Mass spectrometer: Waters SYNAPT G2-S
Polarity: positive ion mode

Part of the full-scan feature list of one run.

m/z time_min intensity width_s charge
220.179 13.43 2.6e2 2 -
158.096 13.43 2.6e2 1 -
174.127 13.43 2.8e2 1 -
109.066 13.43 2.8e2 1 -
133.064 13.43 3.8e2 1 -
119.085 13.44 2.6e2 5 -
117.070 13.44 2.5e2 1 -
199.180 13.45 3.4e2 3 -
280.096 13.45 2.9e2 3 -
355.069 13.45 2.9e2 3 -
122.060 13.49 3.4e2 5 -
179.063 13.49 3.1e2 3 -
282.052 13.49 3.2e2 3 -
117.070 13.50 2.6e2 3 -
159.116 13.50 4.0e2 4 -
355.070 13.51 3.0e2 1 -
503.106 13.51 3.5e2 3 -
133.100 13.52 2.4e2 1 -
199.181 13.52 3.5e2 1 -
117.070 13.52 3.0e2 1 -
187.126 13.52 2.8e2 2 -
119.085 13.53 3.8e2 1 -
131.084 13.53 2.5e2 2 -
163.075 13.54 2.6e2 2 -
355.068 13.57 3.5e2 2 -
163.110 13.58 3.6e2 1 -
220.182 13.58 2.7e2 2 -
158.096 13.58 2.5e2 1 -
161.134 13.59 2.8e2 1 -
105.033 13.59 3.9e2 3 -
199.182 13.60 2.5e2 2 -
133.066 13.61 3.0e2 1 -
503.106 13.61 3.9e2 3 -
105.070 13.61 2.7e2 1 -
355.068 13.62 3.7e2 2 -
159.118 13.62 4.4e2 1 -
131.085 13.62 3.0e2 1 -
122.060 13.63 2.7e2 2 -
187.126 13.63 4.0e2 1 -
280.096 13.64 3.5e2 1 -
117.069 13.64 3.4e2 1 -
235.169 13.64 3.2e2 1 -
105.070 13.64 2.4e2 1 -
119.086 13.65 2.6e2 2 -
429.086 13.65 2.9e2 5 -
105.033 13.69 4.1e2 3 -
199.180 13.69 2.4e2 3 -
283.047 13.70 2.9e2 1 -
280.093 13.70 2.7e2 2 -
130.030 13.70 2.5e2 1 -
179.061 13.71 2.8e2 1 -
88.021 13.71 2.6e2 1 -
115.054 13.71 2.6e2 1 -
145.103 13.71 2.4e2 2 -
159.116 13.72 3.6e2 1 -
163.075 13.72 2.9e2 2 -
429.086 13.73 3.7e2 1 -
504.107 13.73 2.4e2 1 -
159.117 13.75 3.2e2 1 -
170.097 13.76 4.0e2 1 -
180.110 13.76 2.5e2 2 -
119.086 13.76 3.6e2 1 -
179.063 13.76 3.3e2 2 -
221.153 13.76 2.4e2 2 -
79.054 13.76 2.5e2 1 -
122.061 13.76 4.0e2 1 -
121.064 13.76 2.7e2 2 -
163.076 13.77 3.1e2 1 -
220.179 13.77 3.1e2 1 -
187.125 13.78 2.5e2 5 -
178.132 13.78 2.9e2 1 -
133.063 13.79 3.5e2 2 -
445.118 13.79 2.7e2 1 -
105.070 13.80 2.8e2 1 -
179.063 13.80 2.5e2 1 -
235.168 13.80 3.0e2 1 -
122.060 13.80 3.3e2 4 -
125.059 13.80 2.5e2 2 -
223.064 13.81 2.7e2 2 -
133.063 13.81 2.7e2 1 -
72.045 13.81 2.7e2 2 -
179.063 13.83 2.4e2 2 -
119.086 13.84 2.7e2 1 -
179.063 13.84 2.5e2 9 -
121.064 13.85 2.6e2 5 -
199.180 13.85 3.4e2 1 -
159.117 13.85 3.2e2 2 -
133.064 13.86 4.3e2 1 -
251.120 13.86 2.4e2 1 -
355.068 13.87 3.6e2 2 -
119.085 13.87 3.0e2 3 -
429.087 13.87 2.7e2 3 -
280.096 13.90 3.5e2 3 1
355.072 13.90 3.3e2 3 -
122.060 13.90 4.1e2 4 -
105.032 13.91 3.6e2 3 -
503.103 13.91 3.8e2 1 -
235.168 13.91 3.7e2 1 -
79.055 13.94 2.5e2 1 -
355.068 13.94 3.4e2 1 -
